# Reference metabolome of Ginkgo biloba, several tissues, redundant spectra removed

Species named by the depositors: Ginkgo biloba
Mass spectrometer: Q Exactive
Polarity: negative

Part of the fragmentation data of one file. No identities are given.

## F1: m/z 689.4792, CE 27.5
large | 689.4795 601.4999
small | 419.2961 121.0282 645.4894 671.4680 225.0919 317.2483 602.5027 433.3144 599.4822 301.2536 627.4770 316.2405 211.0757 135.0441 196.0523 207.0806 209.0607 212.0831 418.2523

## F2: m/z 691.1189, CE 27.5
large | 96.9587
small | 284.0328 593.1510

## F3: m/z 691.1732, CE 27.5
large | 139.0389 301.0930
small | 96.9587 345.0833 138.0310 93.0331 121.0285 137.0228 109.0282

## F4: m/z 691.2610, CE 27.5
large | 179.1433 267.1240 223.1336
small | 367.1403 113.0231 125.0232 96.9588 423.1291 121.0648 72.9917 59.0123 99.0802

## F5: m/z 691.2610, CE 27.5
large | 179.1433 267.1240 223.1336
small | 367.1403 113.0231 125.0232 96.9588 423.1291 121.0648 72.9917 59.0123 99.0802

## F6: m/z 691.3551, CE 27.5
large | 293.2123 415.1458 397.1354
small | 59.0124 89.0230 71.0124 101.0230 195.1384 223.1336 113.0230 275.2016 119.0337 294.2158 125.0230 179.0552 235.0820 87.0073 85.0281

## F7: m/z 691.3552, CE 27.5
large | 293.2124 415.1461 397.1355
small | 59.0124 89.0230 71.0124 101.0230 195.1382 223.1336 113.0230 275.2019 119.0337 294.2160 125.0232 179.0553 235.0817 85.0280 87.0072 73.0280 161.0444

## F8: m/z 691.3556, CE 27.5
large | 293.2123 415.1460 397.1349
small | 59.0124 71.0124 89.0229 101.0230 195.1380 275.2027 223.1335 235.0820 113.0229 119.0336 125.0231 78.9577 179.0556 294.2158

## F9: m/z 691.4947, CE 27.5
large | 345.2436 301.2538
small | 119.0491 121.0281 106.0412 133.0641 649.1315 632.3750 92.0256

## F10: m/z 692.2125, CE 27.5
large | 306.0767 345.1095 346.1125 143.0451 128.0341 132.0443
small | 385.1297 133.0527 272.0892 125.0232 74.0233 342.1499 257.1295 165.0422 99.0550 160.0063 254.0778 386.1399 210.0878 258.1327 179.0456 301.1190

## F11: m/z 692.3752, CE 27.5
large | 692.3754
small | 467.2258 493.2050 325.0171 449.2150 119.0489 343.9991 273.2226 281.0270 312.0093 107.0489 299.0374 339.0326 218.9744 275.2384 507.2210 367.0640 535.2515 321.0580 409.1112 423.1251 395.0949

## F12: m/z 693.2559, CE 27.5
large | 193.0499 59.0124 195.0655 178.0261 192.0420 180.0419 177.0185
small | 162.0312 247.1339 357.0976 179.0339 149.0229 245.1187 137.0232 150.0314 177.0547 297.0758 441.1903 151.0387 123.0443 165.0549 191.0340

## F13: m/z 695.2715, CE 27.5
large | 59.0124 195.0656 180.0419
small | 162.0311 165.0547 151.0392 179.0339 194.0575 150.0307 245.1186 177.0544 247.1337 373.1293

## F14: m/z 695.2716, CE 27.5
large | 59.0124
small | 195.0657 180.0424 179.0342 247.1344 194.0580 193.0502

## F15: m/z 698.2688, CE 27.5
large | 468.1777 244.0982 161.0472 175.0503 635.2731 148.0392 233.0927 605.2618 150.0549 305.1146
small | 472.2095 203.0452 232.0851 202.0879 288.0878 284.0324 190.0739 635.1635 160.0394 174.0424 245.0922 338.1147

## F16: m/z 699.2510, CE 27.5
large | 323.0986 71.0124 161.0446 101.0230 113.0231 59.0124 89.0229 85.0280 99.0073
small | 146.0363 119.0335 179.0708 143.0335 83.0123 164.0472 195.0655 179.0555 73.0281 125.0231 137.0232 180.0422 191.0706

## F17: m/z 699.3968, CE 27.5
large | 277.2173 143.0702 125.0596 59.0124
small | 253.0929 97.0645 235.0822 278.2203 101.0229

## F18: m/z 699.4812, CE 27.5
large | 699.4813
small | 371.2397 517.2777 189.0359 323.0750 475.2317 510.3328 641.7923 154.8832 295.7083 460.4696

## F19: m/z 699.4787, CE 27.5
large | 699.4812
small | 371.2398 152.9947 463.2069 78.9576 517.2747 370.2441 415.4140 601.3848 300.1130 140.0549

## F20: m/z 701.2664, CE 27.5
large | 557.2241 599.2356 71.0124
small | 59.0124 101.0231 57.0332 85.0281 113.0230 73.0281 89.0230 161.0450 125.0231 539.2150 83.0125 99.0073 639.2660 558.2284 97.0283 263.1294 425.1822 701.2762 600.2396

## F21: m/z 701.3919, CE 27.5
large | 577.3722 368.2310
small | 641.3719 281.1977 200.1395 165.1025 268.2039 182.1286 87.0548 129.1021 155.1179 197.1655 115.0863 96.9588 167.0817 299.2085 139.0866 140.0706 184.1081 85.0393 113.0342 325.1878

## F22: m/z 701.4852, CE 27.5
large | 223.2064 285.2073 267.1968 701.4859 359.2442
small | 627.4489 224.2098 286.2128

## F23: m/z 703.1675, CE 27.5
large | 159.0441 109.0281 269.0820 147.0441
small | 158.0364 357.0626 129.0332 252.0789 146.0362

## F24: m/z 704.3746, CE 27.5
large | 704.3730 374.1552 78.9577 402.1515 217.9672
small | 660.3830 99.9240 634.4016 205.9667 152.9945 255.2324 372.1393 275.2378 312.0087 231.9830 204.9575 260.0143 288.0474 317.2462 404.1699 376.1677 319.2263

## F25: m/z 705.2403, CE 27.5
large | 193.1226 81.0331 281.1030
small | 237.1128 136.0518 367.1400 194.1257 125.0232 125.0595 113.0231 137.0957

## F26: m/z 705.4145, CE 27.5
large | 341.2123 297.2225
small | 705.4142 119.0489 121.0281 295.2070 107.0490 342.2173 133.0645

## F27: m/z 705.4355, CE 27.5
large | 61.9871 653.3860 185.9466 72.0913 203.8080 118.8511 97.8692 59.0123 90.0231 75.9084

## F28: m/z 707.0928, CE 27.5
large | 96.9587

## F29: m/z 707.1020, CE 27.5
large | 125.0232 423.0725 177.0185 305.0669 441.0828 609.1264 137.0233 255.0299
small | 167.0340 165.0182 139.0389 96.9587 179.0341 283.0255 219.0656 483.0941 175.0393 303.0510 297.0408 109.0283 243.0299 57.0332

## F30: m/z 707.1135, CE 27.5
large | 96.9586
small | 609.1462 300.0274

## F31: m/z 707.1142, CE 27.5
large | 96.9587
small | 300.0276 609.1461 271.0251

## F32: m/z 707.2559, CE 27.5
large | 283.1189 179.1070
small | 239.1288 367.1399 99.0074 109.0645 99.0801 287.1290 423.1304 223.0970 59.0124 195.1384 111.0074 243.1392 67.0175 349.1306 73.0281 221.1180

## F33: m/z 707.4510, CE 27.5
large | 255.0298 227.0348 284.0330 191.0552 285.0392
small | 256.0367 59.0124 268.1719 658.6539 682.4490 534.3895 96.9588 407.2582 336.9780 416.2234 584.1797 642.6865 171.9110 268.7772 193.1408 85.0280 269.8551

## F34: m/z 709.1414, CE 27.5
large | 125.0232 225.0400 305.0674
small | 177.0183 137.0233 523.0870 541.1029 423.0748 57.0330 165.0183 403.0671 167.0342 175.0393 179.0341 255.0302 219.0661 139.0386 483.0928 109.0283 709.1362 97.0278 243.0300

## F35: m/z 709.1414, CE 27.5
large | 125.0232 225.0400 305.0674
small | 177.0183 137.0233 523.0870 541.1029 423.0748 57.0330 165.0183 403.0671 167.0342 175.0393 179.0341 255.0302 219.0661 139.0386 483.0928 109.0283 709.1362 97.0278 243.0300

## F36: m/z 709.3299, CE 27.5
large | 173.0446 665.3400 93.0332 491.2867
small | 449.2759 287.2226 155.0340 59.0124 137.0233 111.0438 71.0124 431.2649 67.0175 85.0281 666.3431 101.0231

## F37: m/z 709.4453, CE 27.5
large | 299.2380 343.2279 709.4456
small | 119.0489 121.0282 133.0646 300.2414 344.2312 106.0410 107.0488

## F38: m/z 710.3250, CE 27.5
large | 61.9869

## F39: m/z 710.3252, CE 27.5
large | 61.9869

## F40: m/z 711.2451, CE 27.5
large | 711.2458
small | 59.0124 136.0154 61.9869 193.0501 151.0389 137.0233 178.0259 383.1863 179.0324 696.2212 121.0282 194.0536 177.0182 177.0551 109.0282 491.1321 531.1688 448.1161 464.1505 149.0234 192.0425

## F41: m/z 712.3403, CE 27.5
large | 61.9869
small | 251.2018 252.2052 59.0124 399.1408 398.1386

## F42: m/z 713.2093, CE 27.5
large | 407.1350 271.0977 241.0504 87.0073 256.0741
small | 305.0668 125.0231 319.1190 135.0440 134.0361 137.0231 213.0550 167.0339 139.0387 165.0182 408.1380 151.0392 272.1013 179.0345 149.0596 153.0548 389.1263

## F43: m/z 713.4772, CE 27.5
large | 301.2537 345.2436
small | 713.4771 119.0489 121.0282 302.2572 346.2471 106.0409 133.0647

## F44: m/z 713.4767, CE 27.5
large | 301.2538 345.2437 713.4756
small | 119.0489 133.0646 121.0284 302.2596 346.2440

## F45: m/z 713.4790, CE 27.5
large | 369.2434 343.2287 325.2538 299.2392 78.9576 152.9950 297.1709 279.2329 433.1618 119.0490 265.1441 370.2468
small | 221.1545 451.1752 133.0653 444.5182 618.0486 449.3091 371.2501 311.9428 708.8032 457.9675

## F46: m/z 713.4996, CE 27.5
large | 677.5232 434.3775 168.1132 452.3854 130.0862 713.4980 482.3940
small | 186.1240 116.0702 502.6125 282.2803 219.1545 297.0556 438.7145

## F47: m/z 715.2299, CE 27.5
large | 96.9587
small | 617.2622 454.1992 655.2092 232.0846

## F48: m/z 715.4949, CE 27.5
large | 395.2593 275.2384 319.2282 351.2695
small | 107.0489 121.0283 119.0490 396.2634 175.1120 373.2750 106.0412 329.2861 93.0334

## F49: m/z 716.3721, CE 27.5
large | 61.9869
small | 399.1401 255.2327 256.2366 59.0124 398.1390 89.0229 400.1445 71.0125 397.1356 257.2397

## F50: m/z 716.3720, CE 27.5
large | 61.9869
small | 399.1402 255.2329 59.0124 256.2363 398.1391 89.0229 71.0124

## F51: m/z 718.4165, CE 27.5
large | 682.4408 369.2514 652.4291 399.2615 130.0610 130.0861 351.2405 429.2718 169.0722
small | 187.0832 198.1861 112.0504 95.0237 638.4146 73.0393 125.0342 255.2079 363.2413 381.2510 335.2242 473.2975 124.0506

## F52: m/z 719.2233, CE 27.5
large | 279.0909 90.9845 147.0838 129.0731 179.0011
small | 87.0073 191.0739 217.0900 173.0633 261.0804 235.1007 135.0110 447.1657 383.1363 125.0230

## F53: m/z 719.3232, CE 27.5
large | 719.3239 701.3105 553.2253
small | 323.0921 471.1815 308.1068 123.0803 253.2175 454.1411 601.2280 265.0508 686.2874 297.1125 453.1333 536.2227 321.1138 550.2369 687.3044 373.1087 551.2286 671.2621 493.1703

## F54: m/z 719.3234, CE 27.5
large | 473.1971 322.1212 458.1740
small | 373.1079 279.0664 321.1133 345.1124 474.2011 330.0547 415.1162 359.0929 430.1806 374.1147 387.1227

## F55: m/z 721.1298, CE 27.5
large | 96.9587
small | 623.1633

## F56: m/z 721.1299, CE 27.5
large | 96.9587
small | 623.1619

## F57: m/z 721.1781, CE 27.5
large | 147.0440 269.0820 109.0281 313.0720
small | 159.0441 146.0362 129.0334 145.0284 119.0488 121.0283 123.0437

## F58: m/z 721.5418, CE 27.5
large | 329.2852 303.2694 373.2750 347.2594
small | 121.0284 119.0489 721.5442 106.0410 330.2884 374.2784 133.0646 302.2569

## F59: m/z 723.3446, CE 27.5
large | 75.0073
small | 397.1349 249.1860 59.0125

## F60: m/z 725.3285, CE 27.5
large | 407.1085 381.1291 363.1187
small | 122.8929 214.9563 271.2069 121.0284 408.1115 361.1014 689.3474 78.9576 119.0490

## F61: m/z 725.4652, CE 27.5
large | 145.0284 725.4700 119.0489 78.9576 117.0332 163.0390
small | 687.4850 152.9947 415.2498 519.4052 59.0124 689.4963 277.2179 255.2336 171.1017 121.0284 579.4288 96.9682 293.2120 431.2206

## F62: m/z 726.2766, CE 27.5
large | 306.0766 143.0450 128.0340
small | 272.0888 160.0061 99.0550 179.0453 74.0232 210.0878 254.0779 288.0655 86.0232 726.2749 58.0284 146.0449 177.0327 167.0452 141.0657 87.0548 135.0549 153.0654 127.0498

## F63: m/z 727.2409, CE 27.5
large | 517.1871 179.0341 121.0282
small | 151.0390 59.0124 667.2547 136.0153 149.0231 502.1648 177.0190 193.0505 93.0332 123.0440 697.2676 178.0264 487.1394 195.0662 137.0234 209.0818 637.2484 150.0309 162.0312
